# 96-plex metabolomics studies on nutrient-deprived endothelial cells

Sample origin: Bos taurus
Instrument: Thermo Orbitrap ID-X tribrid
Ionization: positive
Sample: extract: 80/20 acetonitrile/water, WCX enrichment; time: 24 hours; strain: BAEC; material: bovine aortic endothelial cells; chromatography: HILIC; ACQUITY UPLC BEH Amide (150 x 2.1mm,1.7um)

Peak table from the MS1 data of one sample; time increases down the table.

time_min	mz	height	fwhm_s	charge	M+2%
21.20	225.282	2.1e5	4	-	-
21.20	225.188	1.5e5	6	-	-
21.21	226.272	7.9e5	3	1	13
21.21	221.218	2.3e5	6	1	-
21.21	222.225	1.6e5	2	-	-
21.21	227.258	1.6e5	5	-	-
21.22	222.247	3.6e5	3	1	-
21.22	226.191	2.9e5	7	1	7
21.22	222.264	2.5e5	3	-	-
21.22	223.205	2.0e5	4	-	-
21.22	226.289	1.1e5	3	-	-
21.23	221.218	2.4e5	6	1	-
21.23	223.175	1.9e5	3	1	14
21.23	222.224	1.8e5	7	-	-
21.23	225.265	1.7e5	2	-	-
21.23	224.268	1.7e5	3	-	-
21.23	226.280	1.3e5	4	-	-
21.23	225.282	1.2e5	3	-	-
21.24	225.265	1.7e5	4	-	-
21.24	223.259	1.4e5	4	-	-
21.25	228.293	5.3e5	6	1	12
21.25	230.314	1.9e5	6	-	-
21.26	228.252	1.8e5	5	1	-
21.26	221.185	1.5e5	8	-	-
21.27	226.273	6.9e5	2	-	-
21.27	222.256	1.1e5	3	-	-
21.28	226.277	1.1e5	3	-	-
21.28	224.145	3.3e5	8	1	-
21.28	222.256	1.2e5	6	-	-
21.33	227.284	6.5e5	3	-	-
21.34	229.271	1.9e5	3	-	-
21.41	230.729	1.2e5	2	-	-
21.43	229.700	1.3e5	4	-	-
21.45	223.248	1.5e5	4	1	-
21.48	230.728	1.4e5	5	-	-
21.48	223.172	7.3e5	9	1	2
21.48	229.700	1.4e5	5	2	-
21.49	230.729	1.4e5	2	-	-
21.49	228.692	1.3e5	8	-	-
21.51	227.245	1.1e5	5	-	-
